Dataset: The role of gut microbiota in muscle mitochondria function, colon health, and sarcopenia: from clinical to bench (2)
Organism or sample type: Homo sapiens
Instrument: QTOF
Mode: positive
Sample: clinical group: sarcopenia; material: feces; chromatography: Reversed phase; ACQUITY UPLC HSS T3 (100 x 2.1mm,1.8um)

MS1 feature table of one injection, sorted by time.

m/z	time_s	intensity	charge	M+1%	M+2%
397.201	464	4.6e2	-	-	-
104.062	464	3.8e2	-	-	-
529.889	466	5.2e2	-	-	-
547.326	466	2.9e2	-	-	-
526.430	466	2.4e2	-	-	-
286.238	466	2.6e2	-	-	-
269.211	467	1.1e3	-	-	-
295.227	467	8.2e2	-	-	-
256.227	467	3.4e2	-	-	-
311.221	468	5.2e2	-	-	-
80.948	468	3.3e2	-	-	-
186.119	469	2.4e2	-	-	-
251.201	469	7.1e2	-	-	-
357.279	469	2.5e2	-	-	-
89.060	470	2.8e2	-	-	-
291.193	471	9.0e2	-	-	-
212.237	473	6.5e2	-	-	-
240.987	474	3.8e2	-	-	-
309.204	475	6.0e2	-	-	-
99.980	476	2.4e2	-	-	-
453.167	477	9.3e2	-	-	-
119.085	477	8.2e2	-	-	-
851.394	477	7.9e2	-	-	-
335.219	479	7.1e2	-	-	-
462.259	480	8.8e2	-	-	-
81.070	480	2.6e2	-	-	-
333.203	480	1.0e3	-	-	-
186.119	481	2.8e2	-	-	-
442.352	482	3.2e2	-	-	-
321.240	483	9.5e2	-	-	-
229.141	484	4.3e2	-	-	-
453.167	485	7.2e2	-	-	-
457.292	485	5.6e2	-	-	-
240.987	485	4.0e2	-	-	-
91.055	485	3.9e2	-	-	-
432.238	486	1.3e3	1	30	-
119.085	486	8.3e2	-	-	-
332.279	487	4.7e2	-	-	-
281.247	487	1.2e3	-	-	-
277.180	487	7.3e2	-	-	-
